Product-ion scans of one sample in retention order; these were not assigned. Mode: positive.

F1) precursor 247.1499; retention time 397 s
      m/e Abundance
  98.0278         3
 120.0508        17
 124.0575       100
 125.0436         3
 125.0609         3
 148.0607        24
 154.0469        10
 165.0896         4
 172.0892         5
 181.0733         3
 189.0909         5

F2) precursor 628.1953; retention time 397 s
      m/e Abundance
  73.0096        12
 207.0126         7
 223.0445        57
 224.0458        10
 225.0250        26
 226.0261        11
 266.9830        15
 281.0362        14
 284.9955        51
 285.9963        15
 299.0499        61
 300.0501        11
 303.0104         8
 341.0093         8
 355.0598       100
 356.0608        31
 357.0571        21
 359.0213        31
 360.0213        14
 371.0927        12
 372.0948         8
 625.0344        10

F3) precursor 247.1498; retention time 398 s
      m/e Abundance
  70.0252         5
  83.0243         5
  98.0263         5
 103.0215         4
 107.0287        12
 120.0509        14
 124.0574       100
 125.0569         6
 148.0609        26
 153.0381         4
 154.0490         7
 165.0878        10
 172.0879         5

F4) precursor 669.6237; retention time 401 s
      m/e Abundance
 229.1365         3
 283.2498       100
 284.2542        14
 311.2825        99
 312.2861        15
 473.2699         2
 495.4345         3
 525.4763         4
 551.5019         2
 669.6234        11

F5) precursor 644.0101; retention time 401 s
      m/e Abundance
  70.0251         3
 123.0874         3
 124.0538         3
 194.9805         5
 255.2149        30
 256.2202         5
 283.2496       100
 284.2540        26
 285.2539         3
 311.2823        27
 312.2859        11
 523.4639         4
 524.4609         4
 545.4524         3
 640.5850         7
 641.3398         3
 641.5851         6
 642.3434         3
 642.4259        25

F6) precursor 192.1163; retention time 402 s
      m/e Abundance
 105.0374       100
 107.0169        22
 133.0402         5
 134.0338         5
 135.0160        17

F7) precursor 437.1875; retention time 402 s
      m/e Abundance
 129.0745         5
 363.1977         6
 437.1867       100

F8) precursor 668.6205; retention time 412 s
      m/e Abundance
 149.0201         3
 167.0310         3
 225.0243         5
 229.1378         2
 239.0751         3
 283.2494       100
 284.2520        18
 285.2565         2
 309.2710         3
 311.2823        96
 312.2866        25
 341.0075         4
 359.0194         5
 360.0159         3
 473.2717         2
 495.4326         3
 523.4658         4
 524.4709        20
 525.4778         5
 551.4982         3
 622.0297         4
 668.6188        29

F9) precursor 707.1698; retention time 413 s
      m/e Abundance
 184.0502        24
 194.9817         5
 223.0442         7
 224.0453         4
 285.9965         3
 299.0490         5
 300.0509         6
 301.0468         6
 355.0574         8
 356.0581         6
 357.0595         9
 358.0608         3
 359.0166         4
 361.0152         5
 373.0848         3
 523.4684         5
 535.4699         4
 537.4875        14
 538.4852         3
 563.4984         4
 564.5045         4
 707.1707       100

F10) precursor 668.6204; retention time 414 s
      m/e Abundance
 149.0200         5
 198.9510         3
 225.0253         4
 229.1384         4
 239.0767         4
 283.2492       100
 284.2532        23
 309.2660         6
 311.2825        95
 312.2852        25
 313.2893         3
 341.0065         6
 355.0596         4
 359.0189        20
 360.0201         6
 429.0856         4
 473.2676         6
 523.4750         4
 524.4714        17
 525.4772         4
 622.0234         3
 668.6188        33

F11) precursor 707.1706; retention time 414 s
      m/e Abundance
  73.0078         3
 167.0323         3
 184.0513        19
 194.9812         6
 223.0449         7
 225.0258         5
 284.9948         6
 286.9955         4
 299.0501         9
 300.0502         5
 301.0489         5
 355.0597        10
 356.0604        10
 357.0564        14
 359.0201         6
 360.0182         5
 361.0164         6
 431.0804         4
 537.4847        10
 538.4865         4
 563.4996         4
 707.1710       100

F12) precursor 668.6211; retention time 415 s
      m/e Abundance
 149.0191         5
 212.0835         4
 225.0265         7
 229.1366         4
 239.0779         4
 283.2490       100
 284.2530        20
 284.9948         4
 299.0516         3
 309.2660         4
 311.2822       100
 312.2869        20
 341.0077         4
 355.0548         3
 359.0193        19
 360.0196         7
 361.0172         4
 429.0803         4
 524.4714        22
 525.4759         4
 551.5035         3
 668.6194        28

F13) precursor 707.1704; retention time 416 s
      m/e Abundance
 184.0512        24
 194.9811        10
 223.0448         7
 224.0435         4
 225.0410         5
 284.9951         6
 286.9948         4
 299.0502        10
 300.0496         4
 301.0472         5
 355.0602        10
 356.0617        10
 357.0582        14
 359.0192         6
 360.0214         3
 361.0192         9
 535.4701         4
 537.4854        15
 538.4880         5
 563.4986         4
 564.5098         5
 707.1702       100

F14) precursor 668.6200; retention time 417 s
      m/e Abundance
 167.0311         4
 198.9519         4
 225.0199         3
 229.1362         3
 269.2548         2
 283.2491        96
 284.2526        24
 284.9946         5
 299.0492         3
 311.2826       100
 312.2878        19
 313.2926         3
 341.0070         4
 355.0587         3
 359.0203        13
 473.2695         4
 495.4363         3
 523.4775         3
 524.4711        15
 525.4767         3
 551.5037         4
 668.6212        34

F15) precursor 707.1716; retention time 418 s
      m/e Abundance
 167.0304         7
 184.0502        66
 194.9810        27
 223.0449        10
 225.0397         7
 284.9969         7
 299.0506         9
 299.2491         6
 300.0482         6
 355.0617         7
 356.0602        14
 357.0567        20
 359.0206         6
 361.0165         8
 523.4636        10
 535.4694        12
 537.4850        45
 538.4894        16
 563.5074        11
 607.3912         6
 704.4557         5
 707.1708       100

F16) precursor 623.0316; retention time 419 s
      m/e Abundance
 125.9624         5
 269.9238         5
 289.9308         7
 290.9130         5
 291.9259         5
 331.9424        15
 333.9381         6
 351.9497         9
 352.9349         4
 353.9460         5
 373.9552         5
 393.9626        26
 413.9699        17
 415.9658        14
 455.9821        22
 457.9787         7
 475.9889        26
 477.9850        36
 540.0040       100
 541.0066         9
 558.0145        34
 623.0318        75

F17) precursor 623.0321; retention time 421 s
      m/e Abundance
 269.9236         5
 287.9342         5
 289.9298         8
 290.9134         5
 291.9250         6
 329.9460         5
 331.9435        13
 333.9398         4
 351.9493         9
 353.9456         7
 373.9560         5
 393.9632        23
 413.9700        16
 415.9650        14
 455.9814        20
 457.9800         7
 475.9892        23
 477.9845        40
 540.0035       100
 541.0068         9
 558.0140        34
 623.0309        83

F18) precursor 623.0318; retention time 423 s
      m/e Abundance
 269.9210         5
 287.9340         5
 289.9296         8
 290.9154         5
 329.9477         5
 331.9432        13
 333.9379         4
 351.9494         9
 353.9453         5
 393.9636        25
 395.9594         4
 413.9698        15
 415.9659        15
 455.9821        22
 457.9803         6
 475.9896        25
 477.9850        41
 478.9844         5
 540.0042       100
 541.0080        10
 558.0149        37
 623.0313        81

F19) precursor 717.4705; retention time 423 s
      m/e Abundance
  95.0513         2
 109.0697         2
 176.9676         2
 184.0517         7
 194.9818       100
 195.9865         2
 523.4715        18
 524.4717         6
 545.4498         3
 549.4847         8
 550.4836         2
 551.5017         4
 563.4559         2
 575.5027         3
 577.5139        10
 578.5198         3
 717.4705        12

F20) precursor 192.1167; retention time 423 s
      m/e Abundance
  77.0006         4
  79.0184        17
 103.0216        13
 105.0370       100
 106.0404         4
 107.0162        12
 124.0604         6
 135.0164        12
 149.0798         4

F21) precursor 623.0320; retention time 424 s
      m/e Abundance
 125.9622         6
 269.9208         6
 289.9296         9
 290.9144         5
 329.9470         5
 331.9431        14
 351.9495        10
 352.9369         4
 353.9464         5
 393.9621        25
 395.9586         5
 413.9710        16
 415.9655        16
 455.9819        20
 457.9791         8
 475.9904        25
 477.9854        44
 478.9815         5
 540.0043       100
 541.0071        10
 558.0148        35
 623.0316        86

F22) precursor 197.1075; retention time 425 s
      m/e Abundance
  70.0265        42
  72.0425        19
  91.0204        14
  98.0267        50
 124.0824        44
 141.1113        15
 147.0634         6
 152.0812         6
 153.0388        13
 154.0469       100
 155.0353         6
 169.1100         6
 180.0762         6
 181.0541         6
 197.1067        28

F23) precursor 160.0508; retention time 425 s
      m/e Abundance
 115.0227        23
 116.0237         6
 117.0261        15
 118.0302         3
 120.0249         8
 130.0363       100
 131.0424         8
 132.0522        27
 142.0363         7
 143.0465        29
 144.0480         4
 158.0353         5
 160.0502        38

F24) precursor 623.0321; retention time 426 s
      m/e Abundance
 125.9614         5
 269.9215         5
 289.9295         6
 290.9138         4
 329.9469         4
 331.9425        13
 333.9405         4
 349.9543         4
 351.9493         8
 353.9470         5
 393.9626        22
 395.9604         4
 413.9700        15
 415.9658        14
 455.9826        20
 457.9790         7
 475.9886        26
 477.9854        39
 540.0038       100
 541.0060         9
 558.0143        33
 623.0312        83

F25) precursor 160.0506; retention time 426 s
      m/e Abundance
 103.0208         3
 105.0381         5
 115.0233        19
 116.0297         3
 117.0263        11
 130.0368       100
 131.0427        13
 132.0531        20
 142.0420         4
 143.0445        27
 158.0363         7
 160.0514        41

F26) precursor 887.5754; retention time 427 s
      m/e Abundance
 194.9807         3
 229.1379         1
 299.2456         2
 300.2415         1
 301.2496         1
 313.2577         1
 383.2189         1
 523.4662         2
 524.4723         1
 631.3272         1
 645.3475         9
 646.3539         2
 647.3498         1
 717.4699         1
 739.4551         1
 887.5754       100

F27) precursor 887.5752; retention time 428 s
      m/e Abundance
 194.9794         1
 299.2443         2
 300.2482         1
 383.2169         1
 384.2365         1
 523.4653         1
 645.3476        10
 646.3516         3
 717.4588         1
 718.4797         1
 739.4502         1
 887.5743       100

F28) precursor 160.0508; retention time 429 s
      m/e Abundance
 115.0236        28
 116.0225         3
 117.0263        17
 118.0324         6
 120.0273         3
 128.0195         3
 129.0296         4
 130.0368       100
 131.0416        10
 132.0534        23
 140.0220         3
 142.0368         3
 143.0454        36
 158.0325         6
 160.0506        41

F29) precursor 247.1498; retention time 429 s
      m/e Abundance
  70.0271         3
  83.0244         5
  98.0247         3
 107.0278        11
 120.0506         6
 124.0572       100
 125.0589         7
 148.0601        23
 153.0390         3
 154.0467         5
 165.0889        15

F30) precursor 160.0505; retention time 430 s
      m/e Abundance
 105.0377         3
 115.0237        24
 117.0271        17
 118.0323         3
 130.0364       100
 131.0395         8
 132.0532        21
 142.0373         4
 143.0457        20
 144.0504         3
 158.0353         3
 160.0506        37

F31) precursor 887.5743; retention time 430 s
      m/e Abundance
 194.9819         6
 229.1389         2
 245.1101         1
 299.2434         1
 347.0839         1
 383.2249         2
 523.4692         2
 631.3266         2
 645.3420         6
 646.3471         3
 717.4657         5
 718.4658         1
 739.4414         1
 887.5775       100

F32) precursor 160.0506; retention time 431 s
      m/e Abundance
  91.0219         3
 115.0234        25
 117.0258        19
 130.0361       100
 131.0418        10
 132.0521        25
 142.0387         4
 143.0464        29
 160.0507        42

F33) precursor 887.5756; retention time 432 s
      m/e Abundance
 194.9811         4
 299.2406         1
 300.2495         1
 313.2632         1
 383.2236         1
 405.1260         1
 483.2033         1
 523.4647         1
 524.4725         1
 525.4791         1
 627.3513         1
 631.3317         2
 632.3295         1
 645.3473         6
 646.3553         1
 647.3635         1
 659.3582         1
 717.4706         1
 887.5746       100

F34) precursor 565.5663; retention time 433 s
      m/e Abundance
 281.2827        18
 282.2648        98
 283.2688        22
 284.2815         7
 299.2916        18
 300.2953         8
 309.3138        15
 310.2979       100
 311.3024        26
 312.3107         5
 327.3261        16
 328.3293         7
 455.2589         2
 565.5654         4

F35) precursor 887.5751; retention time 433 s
      m/e Abundance
 194.9829         9
 229.1328         1
 286.1652         2
 299.2443         2
 383.2178         2
 523.4706         5
 524.4663         2
 627.3395         2
 631.3293         2
 645.3405         3
 646.3432         2
 647.3499         1
 717.4675         2
 718.4789         2
 725.4357         2
 887.5758       100

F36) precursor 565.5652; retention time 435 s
      m/e Abundance
 281.2803        17
 282.2651       100
 283.2682        18
 284.2796         5
 299.2909        12
 300.2935         5
 309.3143        15
 310.2978        91
 311.3004        26
 312.3043         4
 327.3269        17
 328.3296         6
 565.5656         5

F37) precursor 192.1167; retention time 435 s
      m/e Abundance
  79.0170        12
  91.0191         5
 103.0217        30
 105.0380       100
 106.0394         9
 107.0166         6
 135.0174        11
 151.0413         8

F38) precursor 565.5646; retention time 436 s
      m/e Abundance
  95.0514         2
 109.0690         2
 281.2826        12
 282.2645       100
 283.2682        24
 284.2770         6
 299.2922        21
 300.2964         6
 309.3136        13
 310.2988        97
 311.3016        25
 312.3141         4
 327.3258        20
 328.3275         3
 565.5628         5

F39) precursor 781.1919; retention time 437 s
      m/e Abundance
 105.0378        25
 122.0664        22
 223.0449        14
 224.0447         7
 284.9953         8
 299.0476        13
 301.0461        11
 355.0611        29
 356.0614        19
 357.0593        22
 358.0532         7
 359.0174        19
 360.0181         8
 361.0177         9
 371.0935         9
 373.0865         8
 431.0794         7
 495.2673         7
 551.3268         9
 607.3908         8
 663.4523        14
 781.1924       100

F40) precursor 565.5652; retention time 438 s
      m/e Abundance
 281.2833        13
 282.2659       100
 283.2675        21
 284.2749         5
 299.2932        19
 300.2962         5
 309.3133        17
 310.2980        97
 311.3002        24
 312.3106         3
 327.3262        21
 328.3300         4
 565.5672         2

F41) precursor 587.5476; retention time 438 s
      m/e Abundance
 105.0386         3
 419.2253         1
 437.1885         1
 558.0206         5
 587.5479       100

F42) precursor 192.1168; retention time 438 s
      m/e Abundance
  79.0163        13
  91.0179         5
  95.0126         7
 103.0205        27
 105.0374       100
 106.0401         5
 107.0150        10
 135.0157         5
 151.0346         6

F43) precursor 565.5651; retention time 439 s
      m/e Abundance
 109.0697         3
 237.0887         2
 281.2808        24
 282.2652       100
 283.2698        22
 284.2781         4
 299.2919        15
 300.2974         3
 309.3128        17
 310.2982        91
 311.3001        19
 312.3115         3
 327.3242        14
 328.3281         5
 565.5712         3

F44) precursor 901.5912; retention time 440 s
      m/e Abundance
 194.9804         4
 537.4863         1
 538.4847         1
 631.3352         2
 645.3429         3
 646.3470         1
 659.3608         1
 673.3812         1
 731.4905         1
 753.4517         1
 901.5905       100

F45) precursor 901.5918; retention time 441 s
      m/e Abundance
 194.9808         2
 538.4861         1
 631.3353         1
 645.3439         3
 646.3448         1
 659.3665         2
 673.3880         1
 731.4827         2
 732.4761         1
 753.4720         1
 901.5906       100

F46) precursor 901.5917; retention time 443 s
      m/e Abundance
 194.9817         5
 299.2466         1
 313.2614         1
 370.2601         1
 537.4921         1
 538.4872         1
 631.3375         1
 645.3437         5
 646.3439         2
 659.3672         2
 660.3657         1
 685.4257         1
 731.4938         2
 732.4971         1
 739.4449         1
 901.5911       100

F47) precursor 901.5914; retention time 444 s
      m/e Abundance
 194.9823         5
 299.2472         1
 537.4897         1
 631.3411         1
 632.3345         1
 645.3480         4
 646.3498         2
 659.3627         2
 660.3701         1
 731.4833         2
 732.4840         1
 739.4501         2
 901.5906       100

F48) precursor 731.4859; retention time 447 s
      m/e Abundance
 109.0689         2
 176.9682         4
 184.0499         3
 194.9817       100
 195.9866         5
 196.9842         3
 535.4695         3
 537.4844        12
 538.4923        10
 539.4921         2
 559.4645         4
 563.5027         4
 686.4443         6
 687.4406        15
 688.4420         6
 729.4602         5
 729.5266         2
 731.4840         8

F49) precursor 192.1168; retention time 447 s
      m/e Abundance
  77.0005         7
  79.0178         9
 103.0217        19
 105.0375       100
 107.0169         9
 135.0146        15
 135.0636         5
 151.0371         5

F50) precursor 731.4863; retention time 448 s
      m/e Abundance
  95.0515         4
 176.9686         2
 184.0520         4
 194.9816       100
 195.9845         6
 369.2591         3
 535.4728         4
 537.4829        13
 538.4872         3
 559.4719         6
 686.4371         8
 687.4402        17
 688.4402         3
 729.4692         3
 731.4865         9

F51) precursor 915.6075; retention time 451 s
      m/e Abundance
 194.9813         2
 299.2488         1
 300.2516         1
 327.2763         1
 328.2863         1
 552.5114         1
 645.3448         5
 646.3427         1
 647.3676         1
 673.3757         3
 674.3886         1
 745.5080         1
 753.4696         1
 915.6064       100

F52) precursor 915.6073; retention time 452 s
      m/e Abundance
 194.9821         1
 299.2448         2
 300.2477         1
 327.2762         2
 328.2852         1
 551.5090         1
 552.5006         1
 645.3467         6
 646.3548         1
 673.3755         3
 674.3744         1
 915.6070       100

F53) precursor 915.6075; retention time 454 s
      m/e Abundance
 194.9812         2
 198.9505         1
 299.2466         1
 327.2762         1
 549.4760         1
 552.4986         1
 631.3248         1
 645.3463         5
 646.3497         2
 647.3597         1
 673.3817         3
 674.3816         1
 745.5120         1
 746.5107         1
 751.4435         1
 753.4581         1
 915.6091       100

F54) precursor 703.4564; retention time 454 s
      m/e Abundance
 107.9335         4
 123.0870         4
 163.9859         6
 176.9709         5
 184.0515        22
 194.9822        75
 281.0374         5
 355.0579         5
 509.4532        21
 510.4571         8
 531.4326         7
 535.4695        11
 537.4882        11
 563.5007         6
 564.5061         7
 603.5072         6
 671.3859         6
 700.4268         5
 701.3713         5
 701.4229         4
 701.5458         5
 703.4529       100

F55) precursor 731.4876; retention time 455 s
      m/e Abundance
 109.0678         2
 145.0237         3
 176.9663         3
 184.0506         3
 194.9814       100
 195.9854         4
 207.1886         2
 535.4698         5
 537.4845        17
 538.4903         5
 539.4877         3
 559.4706         3
 687.4410         2
 729.4661         4
 731.4838        13

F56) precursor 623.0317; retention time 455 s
      m/e Abundance
 269.9232         4
 287.9346         6
 289.9301         8
 290.9133         6
 331.9438        14
 333.9392         6
 351.9503        10
 353.9461         6
 373.9563         5
 393.9623        25
 395.9588         5
 413.9701        14
 415.9663        13
 455.9815        22
 457.9781         7
 475.9878        27
 477.9846        42
 478.9820         5
 540.0034       100
 541.0060        10
 558.0146        29
 623.0319        87

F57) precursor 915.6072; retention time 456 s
      m/e Abundance
 194.9812         2
 300.2509         1
 370.2578         1
 631.3224         2
 645.3474         3
 646.3544         1
 673.3806         1
 687.3832         1
 743.5325         1
 745.5069         1
 751.4581         1
 753.4708         1
 855.2313         1
 915.6062       100

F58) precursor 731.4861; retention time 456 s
      m/e Abundance
  85.0657         2
 109.0695         2
 145.0265         4
 176.9683         3
 184.0510         3
 194.9821       100
 195.9839         4
 369.2547         3
 370.2525         3
 489.2593         2
 535.4695         5
 537.4858        15
 538.4894         8
 559.4694         4
 563.5051         3
 577.4835         2
 687.4459         2
 729.4677         4
 731.4875        10

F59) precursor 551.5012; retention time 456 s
      m/e Abundance
  95.0529        22
  97.0677        26
 120.0497        17
 151.1212        17
 229.1359        74
 245.0968        57
 282.2634        19
 283.2520        14
 299.0493        21
 326.1940        36
 551.5023       100

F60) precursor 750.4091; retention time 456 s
      m/e Abundance
 194.9829         6
 198.9519         8
 216.9672         3
 575.5009         3
 576.5261         2
 693.3527         4
 709.3832       100
 710.3872        47
 711.3838        60
 712.3846        23
 713.3936         6

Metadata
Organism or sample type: Staphylococcus sp.
Instrument: impact HD
This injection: setting: human skin isolate; material: culture extract of skin isolate; medium: TSB; extract: SPE HLB, 100% MeOH elution
Dataset: Human Skin Microbiome Isolates
Tags: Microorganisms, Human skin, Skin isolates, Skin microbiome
